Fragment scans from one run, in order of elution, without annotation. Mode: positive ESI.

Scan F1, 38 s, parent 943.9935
m/z 355.8666: 78, 423.8123: 86, 451.4934: 100, 480.5291: 98, 482.2234: 78, 498.4855: 88, 535.6857: 56, 656.7505: 68, 674.6925: 70, 773.5050: 62

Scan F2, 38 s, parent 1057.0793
m/z 136.0737: 47, 243.7855: 21, 627.7352: 25, 888.8134: 27, 916.9019: 23, 943.9623: 100, 943.9866: 34, 944.0016: 39, 945.9946: 31, 1039.9108: 24

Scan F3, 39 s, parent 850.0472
m/z 173.9993: 22, 451.9566: 24, 471.9943: 22, 544.0234: 23, 563.9523: 30, 585.0730: 23, 675.9885: 22, 693.9978: 21, 808.0074: 100, 808.1990: 22

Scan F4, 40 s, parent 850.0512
m/z 289.9938: 16, 340.9187: 13, 364.0642: 12, 469.2180: 13, 562.8447: 18, 635.9897: 13, 675.9910: 38, 694.0119: 15, 807.9967: 100, 808.9911: 17

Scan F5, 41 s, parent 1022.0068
m/z 364.9610: 32, 523.6118: 26, 528.5236: 44, 611.7416: 38, 705.5380: 23, 761.3694: 26, 787.3267: 26, 943.9869: 100, 944.7906: 31, 944.9826: 24

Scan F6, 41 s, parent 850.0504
m/z 111.1237: 16, 451.9573: 17, 462.9019: 16, 656.0159: 13, 667.6077: 15, 675.9733: 25, 691.6401: 17, 698.6613: 14, 807.9990: 100, 809.0009: 42

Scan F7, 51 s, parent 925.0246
m/z 321.9279: 4, 453.9462: 4, 545.9590: 3, 565.9599: 3, 677.9775: 10, 678.9761: 5, 789.9887: 14, 790.9961: 3, 922.0120: 100, 923.0102: 34

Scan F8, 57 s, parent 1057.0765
m/z 136.0738: 100, 137.0754: 34, 154.0746: 34, 461.8275: 30, 516.8477: 26, 598.4640: 27, 710.9827: 37, 735.6633: 26, 944.0040: 61, 944.9946: 45

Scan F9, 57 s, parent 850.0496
m/z 165.9429: 18, 291.1871: 14, 319.9341: 14, 360.9340: 13, 423.1361: 15, 471.9852: 13, 472.9456: 14, 676.0034: 15, 694.0234: 14, 808.0004: 100

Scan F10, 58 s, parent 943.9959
m/z 293.2395: 92, 343.2156: 71, 424.4704: 79, 433.4995: 79, 489.1357: 75, 498.4719: 90, 509.9213: 77, 775.5763: 96, 797.6302: 75, 799.6325: 100

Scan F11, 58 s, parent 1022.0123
m/z 528.5007: 21, 565.9700: 39, 569.6455: 21, 726.5529: 21, 807.5311: 23, 843.8735: 18, 887.0575: 17, 940.3728: 18, 943.9786: 100, 944.9644: 36

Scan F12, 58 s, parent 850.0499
m/z 153.0019: 23, 470.8231: 24, 535.8237: 24, 563.9595: 33, 669.8878: 23, 675.9847: 33, 756.0025: 33, 807.9911: 100, 808.0942: 26, 808.9973: 41

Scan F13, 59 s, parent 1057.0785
m/z 136.0684: 48, 138.0583: 28, 139.0047: 21, 528.9905: 25, 547.8038: 30, 602.4538: 24, 742.0801: 23, 764.6241: 25, 943.9859: 100, 944.9919: 52

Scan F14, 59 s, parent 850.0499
m/z 175.9835: 25, 210.9569: 22, 320.8998: 27, 456.9690: 24, 460.9941: 24, 465.0712: 23, 807.9938: 100, 809.0052: 54, 809.1214: 24, 809.9790: 30

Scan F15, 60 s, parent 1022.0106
m/z 135.0081: 42, 540.7786: 29, 559.4078: 34, 587.9359: 39, 632.9268: 27, 681.6635: 29, 729.9583: 34, 921.9409: 34, 943.9917: 100, 944.9993: 60

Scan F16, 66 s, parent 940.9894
m/z 424.4886: 67, 433.4874: 94, 451.4803: 90, 452.0007: 100, 498.4900: 81, 499.4948: 77, 527.1567: 90, 573.3093: 75, 595.1147: 87, 657.5210: 73

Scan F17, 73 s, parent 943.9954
m/z 135.0071: 28, 354.8834: 33, 365.1586: 26, 386.4737: 26, 424.4514: 27, 451.5181: 26, 685.6910: 26, 814.1447: 26, 824.4216: 30, 943.9883: 100

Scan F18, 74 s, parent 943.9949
m/z 232.0954: 15, 256.1285: 13, 368.9640: 21, 464.8649: 13, 489.5273: 23, 507.5060: 17, 685.1438: 19, 849.7343: 14, 902.0997: 13, 943.9999: 100

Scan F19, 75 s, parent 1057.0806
m/z 136.0760: 35, 138.9976: 14, 171.1779: 16, 211.0840: 15, 258.1007: 18, 453.1900: 15, 556.9811: 14, 722.6951: 14, 943.9904: 100, 944.9736: 32

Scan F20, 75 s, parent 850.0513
m/z 237.9443: 17, 359.7968: 20, 492.0538: 15, 543.7954: 20, 566.9361: 15, 656.9948: 15, 807.0784: 14, 808.0030: 100, 808.0962: 17, 809.0081: 42

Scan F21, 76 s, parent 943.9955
m/z 374.0045: 23, 379.3428: 23, 420.8058: 17, 424.4596: 23, 442.4754: 20, 498.4895: 39, 507.9904: 24, 648.3663: 22, 677.9683: 21, 943.9958: 100

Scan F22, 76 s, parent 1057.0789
m/z 107.9678: 18, 136.0744: 100, 333.2015: 17, 585.9780: 18, 922.0227: 17, 943.9758: 78, 944.9834: 22, 946.0326: 17, 993.9882: 22, 1021.9865: 20

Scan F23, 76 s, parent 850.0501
m/z 247.0090: 11, 339.9528: 12, 357.9381: 10, 431.7484: 11, 551.8076: 11, 633.0967: 10, 795.3326: 14, 807.8986: 10, 807.9991: 100, 809.0006: 32

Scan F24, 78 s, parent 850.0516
m/z 319.9352: 21, 348.9730: 19, 365.7217: 23, 524.9697: 24, 574.0001: 18, 627.4306: 21, 675.9952: 26, 764.2661: 21, 808.0002: 100, 808.9906: 31

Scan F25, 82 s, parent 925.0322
m/z 321.9297: 2, 453.9470: 3, 565.9610: 4, 657.9810: 2, 677.9756: 12, 678.9821: 3, 789.9955: 9, 790.9974: 5, 922.0097: 100, 923.0101: 31

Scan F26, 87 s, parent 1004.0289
m/z 183.8699: 40, 565.1553: 41, 639.6734: 45, 757.3595: 40, 769.9543: 47, 790.0018: 41, 813.8705: 35, 944.0007: 100, 944.9977: 54, 969.1953: 35

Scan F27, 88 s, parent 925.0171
m/z 247.9289: 2, 319.9419: 2, 321.9281: 3, 543.9661: 2, 565.9625: 4, 677.9789: 11, 678.9669: 3, 789.9890: 10, 922.0064: 100, 923.0092: 21

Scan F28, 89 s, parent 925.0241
m/z 319.9347: 3, 321.9313: 3, 453.9474: 3, 565.9627: 6, 677.9722: 7, 678.9698: 4, 789.9885: 10, 790.9925: 3, 922.0085: 100, 923.0133: 31

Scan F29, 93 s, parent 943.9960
m/z 192.9419: 18, 363.9502: 13, 451.5053: 18, 643.1923: 19, 657.9411: 18, 789.9869: 14, 805.6486: 14, 837.9229: 13, 900.9346: 22, 943.9939: 100

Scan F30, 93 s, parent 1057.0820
m/z 136.0725: 41, 185.0378: 12, 385.2422: 11, 424.6523: 9, 511.8961: 10, 609.7789: 11, 753.7985: 10, 929.9103: 10, 944.0026: 100, 945.0126: 24

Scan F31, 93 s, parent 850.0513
m/z 373.8545: 16, 448.8871: 15, 518.7408: 17, 523.9550: 19, 563.9649: 29, 675.9711: 20, 676.0626: 19, 807.9968: 100, 808.9916: 43, 810.0101: 18

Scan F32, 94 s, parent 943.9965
m/z 442.4841: 25, 498.4810: 27, 507.5110: 26, 509.5081: 21, 587.9023: 18, 648.4579: 20, 802.0660: 18, 901.9968: 25, 941.4904: 21, 943.9906: 100

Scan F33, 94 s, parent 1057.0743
m/z 136.0743: 52, 140.0724: 19, 492.4251: 17, 676.9897: 16, 943.9929: 100, 944.2405: 13, 944.9791: 24, 988.7626: 16, 1019.9522: 13, 1037.9685: 15

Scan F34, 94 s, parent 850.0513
m/z 245.9531: 18, 410.9839: 16, 431.9555: 21, 523.9552: 27, 675.8199: 16, 675.9835: 20, 676.9729: 16, 680.6559: 18, 808.0043: 100, 809.0034: 17

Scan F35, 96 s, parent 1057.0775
m/z 114.1059: 20, 133.9846: 23, 136.0734: 71, 335.1809: 22, 549.5613: 30, 733.4144: 23, 789.9425: 19, 943.9874: 100, 944.1668: 20, 944.9900: 55

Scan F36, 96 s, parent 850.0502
m/z 451.9751: 21, 455.8719: 19, 523.9579: 18, 543.9644: 24, 670.7072: 19, 675.9763: 35, 695.9733: 19, 723.7231: 19, 807.9998: 100, 809.0007: 45

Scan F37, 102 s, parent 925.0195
m/z 247.9344: 3, 321.9264: 6, 453.9465: 3, 565.9595: 7, 677.9713: 13, 678.9825: 4, 789.9933: 15, 790.9921: 4, 922.0075: 100, 923.0133: 32

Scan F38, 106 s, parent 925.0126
m/z 321.9304: 4, 433.9442: 3, 545.9537: 4, 565.9623: 3, 566.9507: 2, 677.9749: 7, 789.9865: 14, 790.9962: 4, 922.0091: 100, 923.0143: 31

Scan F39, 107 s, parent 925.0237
m/z 321.9306: 4, 433.9440: 4, 453.9529: 4, 565.9621: 10, 677.9808: 12, 678.9740: 4, 789.9886: 17, 790.9938: 3, 922.0129: 100, 923.0110: 41

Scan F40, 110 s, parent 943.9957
m/z 107.9617: 18, 135.0026: 14, 350.7564: 17, 386.9709: 14, 498.4987: 18, 583.8892: 14, 662.6188: 19, 694.7477: 16, 928.6073: 18, 943.9955: 100

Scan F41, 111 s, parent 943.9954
m/z 170.0239: 10, 344.3228: 11, 439.0912: 10, 442.4886: 11, 478.8248: 13, 498.4944: 12, 507.4931: 11, 537.1101: 11, 702.6654: 10, 943.9931: 100

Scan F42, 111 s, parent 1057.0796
m/z 61.0559: 21, 114.1038: 17, 136.0745: 100, 137.0760: 20, 715.7197: 22, 943.9886: 67, 944.9938: 53, 945.0787: 23, 946.0334: 20, 993.9012: 19

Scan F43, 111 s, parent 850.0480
m/z 223.9752: 16, 269.7369: 14, 299.9129: 13, 480.0101: 13, 504.8512: 19, 523.9445: 19, 543.9557: 19, 675.9925: 17, 807.9948: 100, 809.0100: 28

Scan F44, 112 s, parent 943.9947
m/z 107.9617: 20, 135.0049: 15, 386.4739: 13, 489.4793: 13, 526.9144: 15, 541.8020: 14, 669.8777: 13, 707.6757: 14, 770.4360: 13, 943.9904: 100

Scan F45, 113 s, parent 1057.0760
m/z 114.1038: 30, 134.9378: 34, 136.0753: 100, 184.2320: 27, 684.6079: 34, 943.3906: 27, 943.5831: 29, 943.9871: 84, 944.1488: 23, 944.9948: 41

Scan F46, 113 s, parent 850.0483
m/z 339.9457: 15, 360.9381: 16, 439.9716: 15, 456.9456: 14, 497.7614: 15, 563.9672: 20, 579.8038: 17, 674.8579: 14, 675.9808: 14, 808.0029: 100

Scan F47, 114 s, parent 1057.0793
m/z 132.9935: 18, 136.0738: 66, 480.8736: 17, 547.9854: 17, 696.4377: 17, 793.1397: 14, 900.1464: 21, 943.9821: 100, 944.9729: 16, 945.9962: 15

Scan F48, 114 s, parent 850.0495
m/z 176.9705: 15, 226.9156: 12, 358.9330: 15, 524.0217: 12, 543.9706: 18, 655.9628: 18, 675.9685: 16, 705.3688: 13, 808.0044: 100, 808.9906: 18

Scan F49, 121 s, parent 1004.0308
m/z 260.9544: 59, 267.0045: 39, 517.8076: 32, 545.6956: 35, 660.2794: 37, 674.5526: 35, 772.8351: 61, 887.8876: 41, 943.9940: 100, 945.0314: 49

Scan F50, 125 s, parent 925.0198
m/z 321.9274: 3, 453.9515: 5, 565.9671: 8, 566.9585: 4, 677.9730: 11, 678.9644: 4, 789.9933: 13, 790.9903: 7, 922.0091: 100, 923.0164: 45

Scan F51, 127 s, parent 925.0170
m/z 433.9440: 3, 453.9441: 4, 565.9600: 3, 657.9720: 3, 677.9714: 11, 678.9595: 3, 789.9883: 9, 790.9982: 3, 922.0115: 100, 923.0142: 28

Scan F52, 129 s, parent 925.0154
m/z 247.9313: 3, 321.9294: 3, 545.9568: 3, 565.9637: 5, 677.9762: 11, 678.9750: 3, 789.9910: 11, 790.9942: 4, 922.0079: 100, 923.0084: 42

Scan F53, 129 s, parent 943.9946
m/z 158.9623: 21, 315.9489: 25, 395.4777: 22, 451.5012: 24, 466.8024: 21, 480.9695: 20, 507.4927: 28, 675.7161: 21, 719.1043: 22, 943.9907: 100

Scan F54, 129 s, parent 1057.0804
m/z 114.0974: 18, 115.0859: 16, 136.0743: 38, 137.0766: 20, 357.1704: 15, 442.9361: 18, 922.0130: 23, 943.9919: 100, 944.9737: 17, 945.9969: 15

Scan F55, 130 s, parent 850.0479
m/z 283.8949: 27, 462.3239: 25, 563.9547: 26, 587.9502: 24, 655.9751: 23, 675.9820: 52, 676.0421: 25, 803.9041: 27, 808.0114: 100, 809.0013: 73

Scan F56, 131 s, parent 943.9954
m/z 229.8089: 41, 433.7109: 23, 442.4822: 39, 451.4928: 31, 480.4983: 20, 499.0008: 25, 639.8099: 23, 752.7499: 20, 897.5865: 25, 943.9945: 100

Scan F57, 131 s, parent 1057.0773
m/z 107.9699: 29, 132.1136: 22, 136.0739: 55, 148.1590: 19, 559.3465: 30, 944.0007: 100, 945.0051: 55, 983.9928: 22, 1021.9231: 25, 1031.9557: 32

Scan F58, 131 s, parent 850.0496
m/z 108.0547: 25, 259.9747: 23, 359.9366: 24, 389.0133: 24, 438.3864: 23, 481.0002: 22, 488.9068: 24, 807.9932: 100, 809.1099: 26, 811.0641: 24

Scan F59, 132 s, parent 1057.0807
m/z 135.9825: 20, 136.0767: 46, 138.0793: 23, 594.2845: 15, 609.7496: 17, 746.8860: 15, 752.9686: 16, 919.4890: 15, 943.9919: 100, 944.9827: 54

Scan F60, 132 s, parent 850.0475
m/z 175.9870: 24, 226.9456: 20, 226.9966: 26, 411.9244: 21, 449.9717: 22, 675.9698: 29, 693.9714: 21, 807.7745: 24, 808.0011: 100, 809.0173: 31

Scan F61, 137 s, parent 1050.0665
m/z 128.9824: 34, 129.0522: 100, 130.0560: 32, 133.9801: 21, 360.0425: 23, 474.0504: 21, 546.7842: 26, 1005.9849: 28, 1006.9597: 20, 1048.0020: 19

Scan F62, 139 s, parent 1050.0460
m/z 127.0749: 27, 129.0530: 100, 274.0325: 25, 571.7375: 26, 706.0192: 22, 817.0096: 19, 890.5643: 20, 892.9714: 24, 1005.9285: 20, 1008.9851: 21

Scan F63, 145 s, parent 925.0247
m/z 250.9151: 6, 321.9280: 3, 433.9402: 4, 453.9463: 5, 565.9603: 4, 677.9788: 14, 789.9871: 12, 790.9831: 6, 922.0086: 100, 923.0104: 33

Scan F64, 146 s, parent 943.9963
m/z 358.6613: 9, 368.9525: 9, 398.9880: 13, 424.4594: 11, 442.9694: 11, 452.0043: 10, 499.0138: 10, 678.9998: 15, 837.8073: 10, 944.0010: 100

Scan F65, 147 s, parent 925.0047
m/z 250.9141: 3, 321.9275: 3, 454.9387: 3, 565.9628: 4, 677.9743: 8, 789.9905: 13, 790.9841: 2, 922.0105: 100, 923.0084: 31, 924.9960: 3

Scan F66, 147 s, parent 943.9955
m/z 283.8781: 21, 385.6562: 25, 482.0612: 40, 498.4939: 28, 507.5060: 26, 545.1747: 28, 662.9513: 21, 941.4773: 21, 942.1553: 32, 943.9861: 100

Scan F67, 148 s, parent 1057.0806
m/z 135.0510: 19, 136.0759: 44, 140.0672: 14, 599.6624: 17, 735.6903: 17, 943.9960: 100, 944.9590: 36, 945.0260: 21, 946.0140: 15, 975.9551: 14

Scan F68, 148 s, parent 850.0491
m/z 158.9647: 22, 440.0129: 19, 471.9550: 22, 536.3027: 20, 543.9669: 47, 583.9849: 21, 675.9974: 18, 676.7457: 19, 807.9965: 100, 809.0105: 31

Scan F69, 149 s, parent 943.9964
m/z 303.2410: 11, 304.0005: 11, 424.4718: 9, 498.4858: 10, 507.0130: 9, 895.2801: 9, 924.5104: 10, 941.4530: 10, 942.0882: 9, 943.9888: 100

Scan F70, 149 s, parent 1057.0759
m/z 119.0133: 22, 136.0724: 43, 165.1977: 17, 547.5427: 18, 673.8960: 14, 800.6906: 14, 805.6881: 13, 942.6259: 15, 943.9821: 100, 945.0024: 15

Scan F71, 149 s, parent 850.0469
m/z 175.9895: 14, 233.9730: 19, 342.6994: 14, 474.9388: 16, 483.2812: 15, 655.9666: 19, 675.9861: 32, 808.0005: 100, 808.9677: 26, 809.0162: 21

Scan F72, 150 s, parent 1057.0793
m/z 135.0025: 22, 136.0739: 65, 160.0381: 35, 546.0023: 23, 669.9236: 21, 943.9874: 91, 945.0060: 100, 945.9959: 35, 994.8292: 27, 1019.9387: 24

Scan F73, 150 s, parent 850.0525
m/z 149.9522: 26, 234.9727: 28, 388.9897: 21, 475.9673: 26, 514.7911: 21, 543.9523: 36, 581.9620: 24, 675.9764: 43, 807.9996: 100, 808.9919: 32

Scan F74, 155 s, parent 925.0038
m/z 321.9309: 5, 433.9440: 3, 454.9362: 2, 545.9578: 6, 565.9594: 6, 677.9789: 8, 789.9877: 11, 790.9855: 3, 922.0100: 100, 923.0098: 31

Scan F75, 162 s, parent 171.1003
m/z 106.4101: 5, 106.9569: 50, 114.0931: 100, 117.9324: 50, 122.4269: 47

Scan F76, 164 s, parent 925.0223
m/z 321.9313: 4, 453.9487: 3, 565.9686: 6, 677.9662: 6, 678.9683: 3, 789.9929: 14, 790.9889: 3, 791.9706: 3, 922.0107: 100, 923.0116: 35

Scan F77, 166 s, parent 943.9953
m/z 240.0151: 24, 246.9372: 21, 350.2574: 25, 447.2527: 26, 492.8932: 26, 505.8532: 25, 678.9484: 21, 782.7151: 20, 902.9971: 20, 943.9926: 100

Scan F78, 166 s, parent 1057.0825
m/z 136.0743: 55, 180.0338: 20, 201.1272: 30, 250.1785: 26, 482.9052: 24, 618.8903: 22, 688.1899: 22, 943.9877: 100, 945.0155: 31, 945.9702: 29

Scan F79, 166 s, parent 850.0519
m/z 90.9795: 19, 173.9966: 22, 295.1068: 20, 431.9264: 22, 543.9628: 28, 675.9857: 28, 676.0370: 21, 693.9893: 27, 807.9877: 100, 809.0101: 39

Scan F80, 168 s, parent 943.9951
m/z 150.9639: 49, 342.9166: 34, 388.9858: 33, 395.4738: 40, 489.8975: 37, 536.8700: 33, 545.9672: 41, 677.9805: 42, 696.8001: 34, 943.9896: 100

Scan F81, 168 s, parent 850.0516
m/z 201.0142: 22, 317.9474: 27, 340.9186: 23, 420.8508: 22, 524.9561: 27, 543.9636: 21, 563.9500: 37, 675.9845: 32, 807.9977: 100, 809.0117: 37

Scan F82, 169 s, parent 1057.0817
m/z 78.9292: 23, 136.0744: 38, 179.0524: 18, 407.4728: 20, 510.9555: 19, 523.9488: 21, 675.7213: 20, 764.2002: 19, 944.0004: 100, 944.9971: 25

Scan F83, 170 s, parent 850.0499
m/z 263.0129: 22, 276.9626: 20, 432.9595: 23, 441.9858: 20, 471.9724: 20, 480.0011: 25, 543.9720: 37, 568.0220: 22, 807.9996: 100, 809.0042: 61

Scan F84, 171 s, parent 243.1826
m/z 94.0751: 14, 102.0928: 100, 102.1222: 14, 114.0953: 18, 123.1174: 34, 124.1328: 14, 128.1087: 14, 129.0615: 12, 171.0973: 12, 172.0723: 13

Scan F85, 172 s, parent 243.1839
m/z 47.9590: 9, 95.0874: 10, 102.0926: 100, 103.0939: 8, 105.0680: 9, 123.1190: 20, 124.1231: 9, 128.1071: 10, 201.8560: 11, 237.1622: 7

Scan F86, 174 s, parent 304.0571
m/z 117.0703: 14, 134.0330: 18, 160.0496: 29, 179.9964: 16, 181.9590: 19, 216.9490: 100, 218.9519: 16, 221.0330: 19, 228.8866: 14, 245.8999: 17

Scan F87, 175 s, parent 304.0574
m/z 81.0331: 17, 117.0676: 14, 118.0751: 29, 175.0220: 12, 184.9946: 12, 204.1103: 13, 216.9521: 100, 217.9526: 12, 241.9120: 12, 272.9464: 13

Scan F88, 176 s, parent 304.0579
m/z 89.0357: 30, 116.1067: 23, 117.0702: 54, 118.0779: 42, 173.0920: 24, 175.0588: 25, 213.0782: 26, 216.9516: 100, 228.1073: 22, 244.9782: 37

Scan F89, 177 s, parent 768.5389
m/z 102.0944: 82, 128.1068: 100, 132.9798: 85, 184.1694: 78, 202.1247: 85, 301.1376: 96, 349.9888: 71, 379.0328: 82, 469.3688: 91, 585.3615: 73

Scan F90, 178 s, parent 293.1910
m/z 101.0509: 19, 102.0907: 88, 103.0949: 17, 123.1240: 17, 128.1076: 21, 145.0479: 92, 153.0708: 18, 202.1066: 100, 203.1021: 20, 231.0959: 17

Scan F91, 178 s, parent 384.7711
m/z 102.0296: 32, 102.0945: 100, 123.1173: 61, 128.1090: 34, 145.0527: 31, 160.1237: 39, 180.1032: 33, 202.1069: 53, 284.1901: 35, 304.0457: 28

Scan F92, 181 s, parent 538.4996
m/z 242.9222: 72, 276.2013: 67, 308.9377: 100, 310.9489: 90, 337.9446: 63, 390.7774: 85, 395.4809: 100, 442.4713: 77, 443.0157: 88, 452.4828: 87

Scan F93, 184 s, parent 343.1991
m/z 115.0496: 46, 123.1149: 47, 145.0506: 100, 146.0564: 48, 191.0828: 99, 202.1015: 54, 227.1404: 45, 258.8943: 47, 268.1298: 47, 299.1790: 50

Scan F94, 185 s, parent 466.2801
m/z 133.0647: 22, 187.1174: 25, 212.1379: 23, 241.0799: 24, 282.1471: 21, 287.2177: 28, 326.2339: 21, 418.2672: 22, 434.2516: 21, 466.2840: 100

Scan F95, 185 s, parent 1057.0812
m/z 134.9955: 57, 135.9964: 30, 136.0762: 31, 171.0972: 28, 326.8993: 38, 532.8607: 29, 576.5204: 37, 632.2957: 32, 943.9912: 100, 944.9642: 37

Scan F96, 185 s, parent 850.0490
m/z 161.0266: 24, 285.1908: 24, 335.0678: 27, 350.8382: 21, 383.0888: 22, 546.1837: 21, 551.9011: 23, 675.9807: 22, 790.9957: 21, 807.9907: 100

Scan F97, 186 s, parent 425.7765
m/z 94.0692: 25, 143.0936: 56, 145.0499: 44, 156.1044: 25, 184.1305: 73, 202.1079: 100, 225.1828: 28, 229.1363: 25, 285.1885: 69, 297.6900: 37

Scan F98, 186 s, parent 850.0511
m/z 137.1802: 15, 284.1898: 26, 329.9866: 14, 510.1230: 18, 543.9670: 20, 635.9923: 14, 642.7678: 14, 675.9722: 19, 807.9963: 100, 808.9771: 18

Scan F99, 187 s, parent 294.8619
m/z 99.0442: 52, 101.0088: 40, 123.1192: 62, 126.0560: 45, 143.0938: 100, 145.0512: 70, 202.1063: 55, 203.1161: 57, 216.1214: 64, 228.1237: 48

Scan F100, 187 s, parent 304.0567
m/z 99.0463: 10, 101.0268: 11, 117.0707: 39, 118.0763: 20, 128.9302: 10, 202.1056: 22, 216.9514: 100, 217.9476: 12, 218.1189: 10, 227.8847: 10

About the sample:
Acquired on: maXis
Study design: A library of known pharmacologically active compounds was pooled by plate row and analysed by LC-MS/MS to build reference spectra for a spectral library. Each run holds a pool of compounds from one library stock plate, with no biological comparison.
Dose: 10 µM
Run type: standard
Extract: methanol
Dataset: NIH Pharmacologically Active Library
Repository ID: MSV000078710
